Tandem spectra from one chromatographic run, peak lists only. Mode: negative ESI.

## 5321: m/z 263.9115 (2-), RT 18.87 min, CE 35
74.993[203]; 215.937[639]; 216.437[210]; 224.942[638]; 224.953[157]; 225.443[319]; 228.927[176]; 237.422[154]; 237.932[1000]; 238.432[386]; 250.909[411]; 250.923[624]; 251.423[204]; 259.428[350]; 259.927[237]; 260.427[216]; 263.912[184]; 272.917[195]

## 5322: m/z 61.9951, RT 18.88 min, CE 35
60.992[6]; 61.987[1000]; 61.995[383]

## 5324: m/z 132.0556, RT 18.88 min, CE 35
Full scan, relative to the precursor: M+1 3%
50.002[32]; 58.029[66]; 64.018[62]; 65.013[122]; 67.029[679]; 70.010[26]; 70.012[23]; 70.066[26]; 74.993[172]; 77.013[32]; 81.045[208]; 91.029[1000]; 93.000[56]; 105.045[325]; 126.832[25]; 130.040[25]; 132.056[986]

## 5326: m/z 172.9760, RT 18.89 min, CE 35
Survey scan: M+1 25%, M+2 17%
65.013[57]; 67.029[26]; 74.993[489]; 90.970[133]; 91.029[54]; 105.045[24]; 106.040[25]; 119.024[35]; 131.035[22]; 132.056[89]; 132.983[1000]; 133.984[39]; 146.035[78]; 146.071[39]; 154.947[68]; 154.959[163]; 172.976[899]

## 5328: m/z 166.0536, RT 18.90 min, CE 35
58.029[17]; 67.029[18]; 74.993[34]; 79.956[504]; 79.996[15]; 80.964[34]; 81.045[17]; 82.040[31]; 90.009[12]; 97.040[52]; 109.039[20]; 121.040[16]; 124.051[88]; 124.902[12]; 125.034[15]; 139.050[31]; 150.009[14]; 166.054[1000]

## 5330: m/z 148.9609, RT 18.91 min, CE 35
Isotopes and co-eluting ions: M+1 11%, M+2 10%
74.993[561]; 75.993[16]; 106.040[36]; 122.035[11]; 148.961[1000]

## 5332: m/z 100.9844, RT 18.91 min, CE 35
56.995[318]; 58.029[619]; 58.966[108]; 60.992[215]; 74.993[1000]; 83.066[118]; 96.001[121]

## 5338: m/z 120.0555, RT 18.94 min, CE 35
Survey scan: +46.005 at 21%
61.987[13]; 65.013[34]; 65.997[14]; 74.890[11]; 79.029[28]; 83.088[11]; 93.008[31]; 94.992[87]; 120.056[1000]

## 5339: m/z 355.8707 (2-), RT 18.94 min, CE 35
82.933[198]; 226.715[301]; 283.606[204]; 285.902[241]; 303.415[176]; 307.911[191]; 311.897[188]; 320.400[213]; 320.887[1000]; 321.386[354]; 329.891[370]; 329.939[481]; 330.392[267]; 342.392[238]; 342.881[839]; 343.382[243]; 563.228[192]; 563.283[188]

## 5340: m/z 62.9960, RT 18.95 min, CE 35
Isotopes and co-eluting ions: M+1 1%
62.996[1000]

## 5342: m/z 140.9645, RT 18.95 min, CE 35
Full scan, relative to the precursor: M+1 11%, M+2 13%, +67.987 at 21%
63.961[55]; 74.993[1000]; 140.964[20]

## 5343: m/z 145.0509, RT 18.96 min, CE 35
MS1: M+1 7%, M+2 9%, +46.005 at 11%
64.018[57]; 65.013[56]; 65.905[25]; 77.013[73]; 79.102[25]; 86.945[32]; 115.089[25]; 118.040[1000]; 145.051[311]

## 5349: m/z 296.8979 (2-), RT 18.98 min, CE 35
214.933[138]; 218.111[327]; 235.934[195]; 248.923[118]; 248.965[230]; 256.890[256]; 256.947[212]; 257.929[481]; 261.913[1000]; 262.414[350]; 270.918[277]; 270.932[134]; 283.895[135]; 283.921[121]; 288.958[310]; 314.937[365]; 322.919[164]; 332.949[167]

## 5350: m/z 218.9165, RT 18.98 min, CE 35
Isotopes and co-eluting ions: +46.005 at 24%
63.886[648]; 74.992[1000]; 102.962[675]; 188.828[720]; 215.010[658]

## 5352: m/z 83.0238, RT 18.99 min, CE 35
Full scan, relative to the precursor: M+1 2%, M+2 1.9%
56.000[6]; 65.013[18]; 83.024[1000]

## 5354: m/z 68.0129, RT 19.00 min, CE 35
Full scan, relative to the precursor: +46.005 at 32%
50.002[357]; 65.997[26]; 68.013[1000]

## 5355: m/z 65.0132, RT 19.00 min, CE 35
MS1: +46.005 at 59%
64.006[24]; 64.969[9]; 65.013[1000]

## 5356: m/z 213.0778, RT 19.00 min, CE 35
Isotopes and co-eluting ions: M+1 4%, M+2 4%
63.961[105]; 64.969[209]; 65.957[5]; 65.968[14]; 66.965[7]; 92.049[28]; 93.053[33]; 136.043[27]; 137.046[15]; 141.001[33]; 142.004[52]; 146.096[8]; 147.100[76]; 148.112[16]; 149.115[126]; 156.012[18]; 157.015[16]; 213.078[1000]

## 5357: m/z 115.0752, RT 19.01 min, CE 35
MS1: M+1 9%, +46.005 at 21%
58.029[54]; 63.967[35]; 71.013[63]; 71.049[107]; 73.040[217]; 74.993[471]; 89.013[82]; 101.058[46]; 115.075[1000]

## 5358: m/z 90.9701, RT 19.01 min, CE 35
50.002[86]; 59.966[12]; 64.018[16]; 74.990[114]; 90.970[1000]

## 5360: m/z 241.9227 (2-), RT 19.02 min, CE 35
61.723[84]; 61.772[91]; 64.269[86]; 64.283[111]; 72.808[84]; 74.993[679]; 75.993[139]; 76.990[143]; 175.975[115]; 202.954[163]; 215.943[384]; 216.444[116]; 228.933[1000]; 228.945[198]; 229.434[347]; 241.923[847]; 248.166[85]; 250.939[267]

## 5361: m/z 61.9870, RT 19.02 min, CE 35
60.992[8]; 61.987[1000]; 61.995[412]

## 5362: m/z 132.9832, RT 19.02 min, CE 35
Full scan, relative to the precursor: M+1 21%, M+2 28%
64.018[5]; 65.013[21]; 67.029[6]; 74.993[84]; 82.040[8]; 91.029[24]; 92.024[8]; 92.032[5]; 93.000[26]; 105.045[8]; 106.040[23]; 132.983[1000]

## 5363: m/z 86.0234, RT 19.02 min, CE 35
54.516[57]; 58.866[51]; 63.796[53]; 66.622[59]; 69.515[70]; 71.856[54]; 75.805[59]; 86.024[1000]

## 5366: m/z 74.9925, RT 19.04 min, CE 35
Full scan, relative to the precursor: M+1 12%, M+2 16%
59.966[6]; 74.993[1000]

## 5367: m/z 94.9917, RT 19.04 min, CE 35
76.969[1000]; 94.992[536]

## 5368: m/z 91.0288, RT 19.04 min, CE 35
50.002[204]; 64.018[43]; 65.895[18]; 67.069[21]; 74.990[338]; 91.029[1000]

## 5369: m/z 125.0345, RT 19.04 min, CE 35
67.029[710]; 114.070[332]; 125.034[1000]

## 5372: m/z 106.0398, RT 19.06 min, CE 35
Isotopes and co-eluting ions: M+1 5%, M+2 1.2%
64.018[106]; 65.013[146]; 79.029[7]; 106.040[1000]

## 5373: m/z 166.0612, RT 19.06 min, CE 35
58.029[29]; 65.013[45]; 74.993[72]; 79.956[1000]; 80.964[60]; 81.045[104]; 82.040[90]; 83.024[24]; 90.053[33]; 97.040[106]; 109.040[37]; 123.055[51]; 124.051[143]; 124.087[47]; 125.035[28]; 133.009[24]; 139.050[48]

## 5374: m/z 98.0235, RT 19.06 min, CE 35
66.009[29]; 70.029[45]; 80.024[27]; 84.975[21]; 98.024[1000]

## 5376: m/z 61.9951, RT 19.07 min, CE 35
60.992[8]; 61.987[1000]; 61.995[400]

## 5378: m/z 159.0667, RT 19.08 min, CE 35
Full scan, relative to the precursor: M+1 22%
65.013[508]; 74.993[853]; 76.990[167]; 78.918[958]; 89.013[104]; 90.008[77]; 91.029[115]; 92.966[65]; 93.053[214]; 106.040[1000]; 116.024[65]; 118.040[326]; 119.048[179]; 132.056[712]; 132.983[117]; 135.982[97]; 144.043[107]; 159.067[946]

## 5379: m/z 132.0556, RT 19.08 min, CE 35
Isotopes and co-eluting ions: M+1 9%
50.002[37]; 58.029[29]; 64.018[73]; 65.013[131]; 67.029[659]; 74.993[164]; 77.013[23]; 81.045[213]; 82.952[21]; 91.029[1000]; 93.000[43]; 105.045[240]; 132.056[823]

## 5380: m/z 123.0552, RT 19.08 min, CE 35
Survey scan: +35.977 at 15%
58.029[217]; 64.018[137]; 65.013[135]; 66.009[60]; 71.917[47]; 79.029[63]; 81.045[974]; 82.029[363]; 82.924[60]; 95.013[72]; 95.024[66]; 95.060[74]; 96.044[58]; 123.055[1000]

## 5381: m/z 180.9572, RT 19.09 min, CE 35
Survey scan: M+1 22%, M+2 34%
74.993[1000]; 75.993[21]; 127.088[21]; 140.965[403]; 158.975[138]; 180.957[42]

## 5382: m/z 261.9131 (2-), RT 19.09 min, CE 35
60.992[90]; 74.993[260]; 215.937[123]; 222.943[81]; 224.943[166]; 231.949[172]; 235.933[303]; 236.434[112]; 244.939[236]; 245.440[121]; 248.923[253]; 249.424[123]; 257.929[1000]; 258.429[380]; 261.914[678]; 270.919[316]; 271.418[297]; 428.884[115]

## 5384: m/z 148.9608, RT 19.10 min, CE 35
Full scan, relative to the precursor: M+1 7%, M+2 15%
74.993[610]; 75.993[14]; 90.970[17]; 106.040[37]; 148.961[1000]

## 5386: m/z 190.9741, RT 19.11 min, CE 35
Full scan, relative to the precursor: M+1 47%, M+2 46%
74.993[6]; 90.970[18]; 108.055[6]; 132.983[18]; 134.981[6]; 150.958[27]; 164.939[59]; 190.974[1000]

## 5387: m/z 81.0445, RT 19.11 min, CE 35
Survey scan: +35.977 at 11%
54.028[8]; 64.018[55]; 65.013[172]; 65.975[8]; 76.924[9]; 81.045[1000]

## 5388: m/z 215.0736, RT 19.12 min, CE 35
65.957[111]; 66.965[228]; 74.993[31]; 92.049[23]; 93.053[33]; 132.983[25]; 139.041[22]; 142.996[35]; 144.000[47]; 144.008[46]; 147.100[92]; 148.961[233]; 149.116[140]; 159.011[30]; 174.941[56]; 188.954[29]; 192.951[35]; 215.074[1000]

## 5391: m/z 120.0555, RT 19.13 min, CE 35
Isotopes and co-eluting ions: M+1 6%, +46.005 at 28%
61.987[12]; 63.948[9]; 64.085[10]; 65.013[34]; 79.029[44]; 82.960[12]; 92.024[13]; 93.008[27]; 94.992[71]; 105.032[17]; 120.056[1000]

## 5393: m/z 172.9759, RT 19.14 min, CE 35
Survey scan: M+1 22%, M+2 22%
65.013[71]; 67.029[30]; 74.993[471]; 81.045[24]; 90.970[121]; 91.029[50]; 106.040[46]; 119.024[47]; 130.040[29]; 131.082[27]; 132.056[94]; 132.983[1000]; 133.984[28]; 146.035[71]; 146.072[27]; 154.947[57]; 154.959[185]; 172.976[842]

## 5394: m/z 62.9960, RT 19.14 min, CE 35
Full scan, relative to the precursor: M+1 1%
62.996[1000]

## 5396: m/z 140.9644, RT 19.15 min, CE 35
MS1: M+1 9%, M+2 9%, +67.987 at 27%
63.961[67]; 74.993[1000]; 99.055[20]

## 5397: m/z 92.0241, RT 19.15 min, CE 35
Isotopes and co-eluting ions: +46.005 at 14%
50.002[68]; 65.013[1000]; 92.024[653]

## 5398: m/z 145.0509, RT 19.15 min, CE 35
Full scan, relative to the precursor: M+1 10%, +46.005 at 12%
64.018[33]; 65.013[45]; 67.984[29]; 77.013[82]; 118.040[1000]; 145.051[416]

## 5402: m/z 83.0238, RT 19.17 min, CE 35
56.000[6]; 65.013[17]; 65.997[5]; 68.000[6]; 83.024[1000]

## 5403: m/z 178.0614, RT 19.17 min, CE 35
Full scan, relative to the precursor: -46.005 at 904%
61.987[1000]; 65.997[426]; 81.045[308]; 82.040[446]; 83.046[316]; 109.039[413]; 115.029[295]; 119.024[465]; 121.040[326]; 128.886[344]; 136.051[446]; 137.940[319]; 138.936[452]; 151.050[501]; 174.047[341]; 178.061[893]

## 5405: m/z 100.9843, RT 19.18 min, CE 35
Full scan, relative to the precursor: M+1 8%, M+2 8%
50.999[134]; 56.995[571]; 58.029[602]; 60.992[249]; 61.886[149]; 74.993[1000]

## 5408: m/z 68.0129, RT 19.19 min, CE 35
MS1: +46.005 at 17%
50.002[382]; 65.997[32]; 68.013[1000]

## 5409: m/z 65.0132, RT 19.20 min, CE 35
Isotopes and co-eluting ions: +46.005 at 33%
64.005[29]; 64.969[9]; 65.013[1000]

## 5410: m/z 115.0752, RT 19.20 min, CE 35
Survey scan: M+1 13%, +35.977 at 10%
53.014[40]; 57.961[45]; 71.012[47]; 71.049[153]; 73.040[237]; 73.069[38]; 74.993[495]; 86.051[41]; 89.013[54]; 90.048[39]; 100.124[42]; 103.887[36]; 115.075[1000]

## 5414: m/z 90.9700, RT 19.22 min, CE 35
50.002[57]; 64.018[10]; 74.990[112]; 90.970[1000]

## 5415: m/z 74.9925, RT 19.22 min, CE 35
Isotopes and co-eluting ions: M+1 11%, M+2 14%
74.993[1000]

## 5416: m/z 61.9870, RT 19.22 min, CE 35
60.992[6]; 61.987[1000]; 61.995[421]

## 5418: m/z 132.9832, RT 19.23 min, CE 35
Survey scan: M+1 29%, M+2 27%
65.013[22]; 74.993[87]; 91.029[27]; 92.024[8]; 92.032[7]; 93.000[33]; 106.040[28]; 132.983[1000]

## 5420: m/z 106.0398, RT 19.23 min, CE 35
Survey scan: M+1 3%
64.018[112]; 65.013[152]; 79.029[8]; 106.040[1000]

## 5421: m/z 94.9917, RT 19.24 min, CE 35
76.969[1000]; 94.992[548]

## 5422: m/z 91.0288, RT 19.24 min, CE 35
50.002[205]; 59.966[34]; 64.018[42]; 72.944[22]; 74.990[449]; 80.939[25]; 91.029[1000]

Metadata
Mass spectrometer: Q Exactive
Method: HILIC negative mode DDA
Run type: blank
Data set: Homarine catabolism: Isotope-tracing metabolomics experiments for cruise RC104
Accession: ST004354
